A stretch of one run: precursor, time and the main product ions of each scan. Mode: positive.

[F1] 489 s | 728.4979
115.0730; 1
117.0890; 2
118.0959; 1
139.0050; 1
175.1320; 1
184.0739; 2
186.1280; 1
226.9532; 1
238.1442; 1
244.1713; 1
273.1912; 2
302.2118; 1
447.2755; 1
447.9227; 1
456.8575; 1
581.8694; 1
599.4195; 1
663.3378; 1
699.4753; 1
717.5046; 1
719.8505; 1
724.4828; 1
724.6044; 1
725.4720; 2
725.5891; 1
725.6179; 1
725.8189; 1
726.0221; 8
726.5191; 3
726.7078; 1
728.5000; 100

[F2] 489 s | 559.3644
87.0438; 8
90.9781; 11
134.0959; 6
156.9844; 8
157.1228; 7
181.1164; 6
184.8878; 8
218.9148; 6
226.9525; 9
252.8681; 8
254.9020; 6
293.7087; 9
321.8664; 7
338.0977; 6
343.1682; 8
352.8969; 12
354.8891; 6
359.1829; 6
365.1337; 6
400.3193; 7
417.2379; 5
420.8675; 5
470.7440; 9
490.7003; 9
515.0028; 5
524.3538; 5
529.3519; 10
536.3575; 7
556.3699; 5
556.4681; 6
556.7601; 9
557.3989; 13
559.3697; 100

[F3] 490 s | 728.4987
99.0781; 1
101.0940; 1
117.0875; 1
118.1009; 1
129.0717; 1
175.1322; 2
184.0730; 1
184.8873; 1
186.1197; 1
215.1429; 1
283.1530; 1
302.7104; 1
303.2132; 1
331.2217; 1
346.2010; 1
389.2452; 1
458.3953; 1
505.3441; 1
524.8289; 1
685.4265; 1
698.4640; 1
717.4966; 2
718.5126; 1
721.5422; 1
724.8561; 1
725.4802; 1
725.5422; 1
725.8314; 3
726.0184; 7
726.5251; 10
728.4992; 100

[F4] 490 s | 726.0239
101.0947; 19
115.0752; 36
117.0952; 34
135.0020; 18
147.1194; 16
197.1143; 17
220.1967; 21
226.9460; 20
273.1966; 17
282.9883; 17
291.2180; 37
302.2034; 26
302.9121; 18
324.1990; 16
338.1151; 17
360.2402; 19
389.2523; 31
392.2299; 16
422.8730; 17
464.3274; 18
469.3875; 16
610.7296; 16
615.4514; 19
661.4496; 16
723.3972; 18
723.4876; 25
723.5878; 38
723.6108; 37
724.4076; 40
726.0211; 100

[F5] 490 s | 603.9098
80.9492; 6
81.0704; 4
89.0581; 5
101.0742; 5
120.9860; 4
157.1226; 4
180.1100; 5
184.8824; 4
185.1288; 5
195.0983; 4
215.1568; 3
229.8305; 4
235.1505; 5
273.1676; 4
300.9876; 4
328.9842; 5
332.8292; 3
337.1024; 3
381.2879; 5
412.2767; 4
415.2249; 4
445.1497; 3
445.2868; 5
448.7280; 5
494.8238; 3
502.3381; 3
536.8724; 4
559.7933; 4
581.1830; 3
592.7742; 5
597.8768; 5
600.9553; 5
601.3895; 7
601.4293; 7
601.9421; 4
603.9138; 100

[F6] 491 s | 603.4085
162.9056; 6
164.9196; 4
174.0154; 3
175.1320; 3
184.8880; 3
200.9553; 4
216.9223; 4
226.9255; 4
261.1085; 3
264.9142; 6
296.9959; 3
320.8709; 4
329.1917; 4
353.2316; 3
365.1348; 3
386.2910; 3
402.2861; 3
407.8739; 3
485.3224; 3
545.3777; 3
561.3727; 3
584.5263; 6
588.8453; 3
592.4249; 4
595.8858; 3
597.2504; 4
600.4355; 4
600.4777; 6
600.7719; 4
600.9285; 3
601.3185; 4
601.4716; 3
603.4108; 100

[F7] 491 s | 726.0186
117.0897; 100
144.0988; 21
184.0719; 18
184.8839; 26
186.1244; 32
216.9156; 23
233.1732; 33
271.9954; 23
273.1864; 20
365.1305; 31
417.2631; 18
505.3390; 36
556.8583; 18
595.5985; 18
678.4971; 18
685.4228; 25
686.4367; 20
706.1290; 21
717.7905; 24
719.0266; 23
720.4588; 25
722.5676; 23
722.6475; 21
723.5995; 33
724.4811; 24
726.0162; 54

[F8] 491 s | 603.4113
82.9526; 7
99.0874; 9
134.9911; 4
157.1205; 7
158.9552; 5
176.1535; 4
196.1013; 6
201.9588; 6
261.1134; 4
267.1190; 5
273.2093; 6
289.0863; 6
310.0822; 5
336.9305; 6
337.0974; 5
353.2328; 5
363.9706; 7
372.1495; 5
382.8576; 4
388.8562; 4
401.9363; 6
430.8992; 7
456.2713; 5
465.2096; 8
470.7400; 7
478.7320; 5
532.1547; 4
554.9449; 4
600.9058; 5
601.2986; 5
601.4097; 11
601.4802; 4
603.4112; 100

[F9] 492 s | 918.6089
139.1161; 7
141.1647; 9
158.9708; 9
166.9606; 6
226.9515; 40
227.9237; 7
246.9256; 6
252.8744; 6
261.8338; 6
269.9323; 6
291.9327; 6
294.9409; 9
321.9274; 13
337.1086; 9
342.9192; 7
431.9585; 11
433.9409; 7
441.2167; 7
451.9413; 11
541.9586; 10
545.9515; 15
565.9247; 11
565.9568; 11
657.9711; 20
677.9719; 29
756.5602; 7
789.7578; 7
790.0025; 30
790.9907; 9
807.9996; 9
866.9771; 6
871.4527; 9
915.5974; 11
916.6523; 9
917.1084; 7
918.6169; 100

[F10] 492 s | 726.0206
81.0304; 25
115.0756; 17
117.0921; 29
175.1317; 30
184.8933; 30
186.1289; 27
226.9539; 39
273.1933; 43
299.1473; 18
302.2065; 22
320.8636; 35
337.1006; 34
389.2451; 19
447.2863; 19
449.2275; 17
524.8289; 16
547.0375; 16
563.3646; 27
563.4061; 16
592.7988; 18
599.4304; 24
718.4963; 18
722.5874; 100
723.3672; 18
723.4425; 22
723.5200; 26
723.6044; 39
724.4703; 17
726.0125; 37

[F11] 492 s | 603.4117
90.9762; 7
99.0755; 11
117.0918; 14
128.9573; 9
158.9635; 6
164.1107; 6
181.1159; 6
196.1147; 7
226.9512; 15
242.9638; 7
243.1542; 10
244.8440; 8
255.1800; 9
269.8635; 6
273.0392; 6
275.2032; 10
281.2531; 6
293.1979; 6
301.2106; 7
337.0939; 11
337.1275; 8
352.8015; 6
407.3027; 8
419.7998; 7
420.8845; 7
474.9338; 6
533.3273; 6
533.3799; 8
562.3959; 8
578.6990; 7
592.4200; 7
600.4587; 7
600.9155; 8
601.4088; 15
601.4671; 11
603.4053; 100

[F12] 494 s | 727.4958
89.0614; 6
135.1002; 6
175.1336; 11
223.0226; 7
244.1687; 7
262.2499; 11
271.1434; 6
273.1809; 8
283.2259; 6
317.2653; 11
331.2229; 5
337.1018; 9
431.9110; 6
506.3397; 8
557.4133; 8
599.4335; 26
600.4354; 19
659.4441; 6
662.1858; 6
692.4655; 6
715.9578; 7
717.5142; 9
723.8457; 6
724.5114; 14
725.0084; 6
725.5150; 11
725.8411; 12
727.4908; 100

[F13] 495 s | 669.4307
87.0439; 6
90.9761; 11
145.0890; 3
203.1287; 3
226.9531; 4
366.1418; 3
599.4286; 81
600.4383; 27
601.4368; 3
602.4506; 2
621.4026; 11
622.4148; 7
646.4384; 3
646.9112; 3
666.9487; 11
667.3223; 3
667.4503; 11
669.4317; 100

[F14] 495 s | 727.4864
184.8882; 7
215.1415; 7
233.1738; 5
311.7076; 6
318.2310; 7
331.2315; 6
337.1007; 10
410.1783; 5
420.8820; 5
448.2944; 5
503.3176; 5
505.8469; 5
537.2250; 5
599.3857; 10
599.4283; 45
600.4277; 12
614.0004; 5
619.4253; 5
699.4242; 5
707.5052; 6
717.5203; 6
723.6087; 10
724.1786; 5
725.0064; 15
725.1575; 10
725.3754; 9
725.4802; 12
725.5079; 14
725.8384; 6
725.9706; 8
727.4858; 100

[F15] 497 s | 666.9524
87.0273; 5
87.0441; 17
90.9759; 16
145.0882; 5
203.1389; 7
226.9549; 12
229.1393; 8
241.1049; 5
258.1638; 10
457.2792; 7
531.3206; 5
533.3430; 5
596.8965; 5
599.4268; 100
600.4260; 26
601.4371; 6
618.9386; 7
621.3475; 5
621.4142; 12
622.4131; 9
623.4098; 6
632.8130; 6
646.4261; 10
646.9309; 5
663.4132; 5
663.4518; 5
664.4812; 8
665.0714; 5
665.4459; 10
666.9494; 14

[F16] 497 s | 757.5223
125.0024; 3
161.1105; 2
175.9607; 3
183.0558; 4
184.0691; 4
186.1321; 6
222.8607; 2
226.9436; 3
227.9621; 3
229.0864; 2
244.1673; 3
252.8685; 4
284.9090; 2
312.8453; 3
313.1905; 3
329.2324; 2
337.2397; 3
349.2711; 3
362.9197; 3
365.1354; 10
366.1383; 3
370.3000; 3
442.8030; 3
445.3449; 3
514.3295; 3
570.5303; 4
677.0065; 2
699.3333; 3
721.4242; 3
727.4828; 3
755.0294; 3
755.4786; 4
755.5496; 3
755.6509; 4
755.8314; 3
757.5201; 100

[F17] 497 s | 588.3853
81.0308; 4
120.9873; 3
157.1201; 3
158.9607; 3
184.8937; 3
199.1074; 4
201.1259; 4
208.0964; 5
213.1117; 4
235.0902; 4
235.1590; 5
242.8519; 3
253.1429; 4
264.1854; 10
331.1800; 4
337.1018; 3
355.2460; 3
379.2129; 4
382.8195; 3
416.8882; 4
444.9988; 3
517.3771; 3
553.3727; 5
565.3780; 4
567.8730; 4
585.4376; 6
585.5359; 3
585.8985; 7
586.3606; 3
586.4052; 4
586.4761; 5
588.3858; 100

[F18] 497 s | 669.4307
87.0450; 9
90.9754; 2
175.1316; 1
200.1245; 6
200.2042; 1
203.1286; 2
226.9491; 2
229.1452; 2
237.9485; 2
287.1863; 2
288.1867; 1
316.7139; 1
337.1127; 4
362.9166; 1
516.4371; 1
591.3667; 1
599.4308; 27
600.4312; 11
601.4303; 2
617.4142; 1
621.4161; 5
622.4584; 1
623.4168; 1
646.4275; 2
646.9301; 3
666.2107; 1
666.7849; 1
666.9520; 12
667.4559; 9
669.4306; 100

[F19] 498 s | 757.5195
88.0474; 2
117.0909; 3
129.9792; 2
137.1052; 2
155.1400; 2
158.9616; 3
162.9463; 2
170.8773; 2
184.0796; 4
184.8912; 4
186.8838; 2
213.1270; 2
216.9195; 2
218.9291; 2
226.9483; 5
239.0172; 2
243.9426; 2
244.1651; 2
253.1690; 2
273.1870; 2
284.8116; 2
291.1719; 3
365.1332; 19
365.2831; 2
371.2369; 2
399.2322; 2
445.2442; 2
488.8621; 2
577.7855; 2
671.4439; 2
740.5371; 3
753.5598; 4
754.5599; 5
755.0465; 11
755.5432; 7
757.5231; 100

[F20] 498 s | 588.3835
87.0436; 6
101.0618; 3
111.0830; 5
112.1172; 3
139.0757; 5
158.9694; 5
175.1412; 3
189.1402; 3
200.9469; 4
213.1141; 4
226.9351; 3
227.1694; 4
227.9493; 3
229.1507; 4
256.1619; 3
269.1723; 3
278.9417; 3
295.1059; 3
316.8956; 3
320.8664; 7
335.2131; 6
475.2699; 3
488.3192; 5
544.3560; 3
565.9235; 7
569.0737; 3
581.0355; 4
583.3757; 4
585.3999; 3
585.8620; 3
585.9218; 5
586.4229; 4
586.5113; 3
588.3856; 100

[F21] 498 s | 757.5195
117.0890; 2
148.8906; 2
157.1060; 2
175.0371; 1
175.1221; 2
193.1304; 2
215.1454; 1
216.9214; 2
226.9522; 3
233.0773; 1
255.1617; 1
273.1883; 1
330.2402; 1
337.2550; 1
352.8951; 1
365.1357; 12
366.1361; 3
388.9375; 1
391.1934; 1
394.8845; 1
430.9154; 2
446.7315; 1
496.3194; 1
546.0363; 1
563.3851; 1
604.4271; 1
624.8508; 2
746.5201; 2
754.5504; 1
755.0554; 6
755.5393; 4
757.5229; 100

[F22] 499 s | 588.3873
80.9448; 3
116.0809; 3
127.0717; 3
128.9525; 4
139.1069; 4
184.8920; 5
201.1606; 3
216.9241; 5
240.0345; 3
249.1541; 5
253.2006; 4
265.1705; 4
282.2732; 4
283.9232; 4
296.2380; 5
323.9270; 4
338.0948; 5
365.1335; 5
387.1710; 4
391.8959; 4
411.3911; 4
451.3524; 3
452.3629; 4
473.3129; 4
520.2582; 4
521.1724; 5
528.8890; 6
565.3830; 9
565.8560; 4
567.3762; 4
568.3589; 3
585.3766; 5
585.5231; 5
585.9036; 9
586.3979; 9
588.3833; 100

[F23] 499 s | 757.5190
117.0913; 2
121.0996; 1
134.0253; 1
186.1304; 1
215.1500; 1
297.2112; 1
302.2011; 1
331.2103; 1
360.7540; 1
365.0835; 1
365.1350; 1
379.2477; 1
390.7631; 1
451.3318; 1
584.3946; 1
608.7029; 1
641.4290; 1
670.9517; 1
692.0406; 1
727.7568; 1
735.0097; 1
738.0593; 1
746.5320; 1
747.5372; 1
748.1580; 1
754.5137; 1
754.5920; 1
755.0448; 3
755.4374; 1
755.5491; 2
757.5200; 100

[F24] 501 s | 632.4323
79.0541; 3
81.0304; 3
100.0853; 5
101.0975; 3
117.0902; 3
127.0732; 3
135.0827; 3
151.0359; 3
158.9643; 6
162.1373; 3
200.8640; 3
226.9501; 16
227.9557; 5
235.1523; 3
242.8519; 3
243.8994; 4
264.1895; 4
275.2117; 4
313.1931; 3
351.2433; 3
362.9256; 16
430.9152; 7
447.3282; 3
451.2682; 3
498.4301; 3
498.9019; 4
527.3976; 3
585.4091; 4
612.9243; 5
617.5873; 3
629.4142; 5
629.4581; 4
629.9301; 5
630.4547; 3
630.6931; 5
632.4315; 100

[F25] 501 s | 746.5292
101.0972; 10
117.0903; 100
135.0991; 12
157.1039; 9
175.1327; 23
184.8860; 19
186.1231; 33
215.1480; 34
226.9486; 11
233.1637; 16
252.8835; 10
270.7132; 9
302.7056; 13
330.4097; 10
336.9240; 13
337.1082; 13
389.2557; 12
425.3017; 10
429.2775; 18
467.3399; 13
476.8406; 10
487.3216; 15
498.9344; 10
563.3699; 11
608.8750; 9
621.4173; 10
679.4682; 14
737.4882; 10
743.1786; 15
744.1492; 20
744.5042; 12
744.8459; 67
745.0200; 10

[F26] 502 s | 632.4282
81.0321; 4
99.0824; 4
131.0078; 2
157.1234; 4
158.9658; 9
177.1260; 3
216.9183; 5
226.8700; 2
226.9551; 9
228.9645; 4
235.1541; 3
242.9251; 3
243.1581; 3
244.8702; 2
264.1814; 3
294.9368; 4
308.8245; 3
322.2240; 2
335.0518; 3
362.9191; 6
370.8941; 2
383.3073; 2
423.9467; 3
496.8554; 6
522.0222; 3
545.3642; 2
545.8677; 2
551.6083; 3
627.4938; 2
629.2777; 3
629.3364; 5
629.3694; 2
629.9494; 2
630.3712; 3
630.4439; 4
632.4329; 100

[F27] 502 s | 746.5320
81.0313; 26
117.0902; 47
171.9728; 7
175.1341; 26
186.1181; 11
200.9511; 7
206.1373; 8
215.1460; 35
226.9513; 10
233.1740; 19
244.1670; 22
273.1873; 20
282.6858; 7
291.2162; 14
302.2065; 12
302.7086; 11
325.2143; 8
360.2520; 12
407.2401; 9
447.2977; 8
505.3245; 7
563.3708; 11
564.3919; 9
602.1798; 7
621.4056; 7
743.5346; 11
743.9853; 8
744.0638; 9
744.1773; 14
744.5121; 25
744.8484; 100

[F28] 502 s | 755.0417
97.0635; 19
117.0898; 47
135.0692; 19
158.9678; 28
213.0473; 20
226.9505; 67
244.1634; 23
255.1562; 21
329.1910; 23
331.2012; 26
341.0573; 24
365.1498; 23
429.2972; 23
437.8747; 30
447.2853; 25
487.2889; 19
503.3220; 24
505.3497; 23
506.3468; 20
527.8690; 19
561.3265; 28
737.4982; 28
739.5090; 19
746.5341; 25
750.0050; 19
752.5316; 24
753.4212; 23
755.0369; 100

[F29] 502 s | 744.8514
81.0295; 13
117.0919; 26
157.1186; 22
175.1345; 34
186.1223; 38
200.9498; 13
215.1497; 30
226.9484; 29
233.1775; 19
244.1475; 18
244.1633; 21
271.9767; 14
273.1826; 20
319.2897; 17
329.2033; 16
337.1116; 22
389.2506; 24
447.1826; 12
447.2987; 15
457.3338; 15
496.8364; 15
525.3638; 14
575.4728; 12
732.6261; 12
743.0090; 12
743.1710; 18
744.8446; 100

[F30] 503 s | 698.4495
87.0442; 15
120.9708; 4
132.0826; 3
158.9650; 4
180.9646; 3
195.0010; 3
200.1203; 3
216.9199; 5
223.0968; 3
226.9477; 12
229.1379; 3
247.7963; 4
258.1626; 5
290.1719; 3
316.0461; 3
326.8995; 3
368.2595; 3
408.8371; 3
409.7805; 3
415.2233; 3
430.9174; 5
472.9015; 3
498.9052; 5
526.9033; 3
617.4780; 4
649.8687; 3
659.4832; 5
663.3909; 3
675.4350; 3
676.4441; 4
694.4365; 5
695.4462; 5
695.5486; 3
695.9689; 22
696.4744; 6
698.4514; 100

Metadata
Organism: Homo sapiens
Acquired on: maXis
Sample: material: feces
Project: Danone fermentation study
Keywords: fecal, fermentation, fermented foods
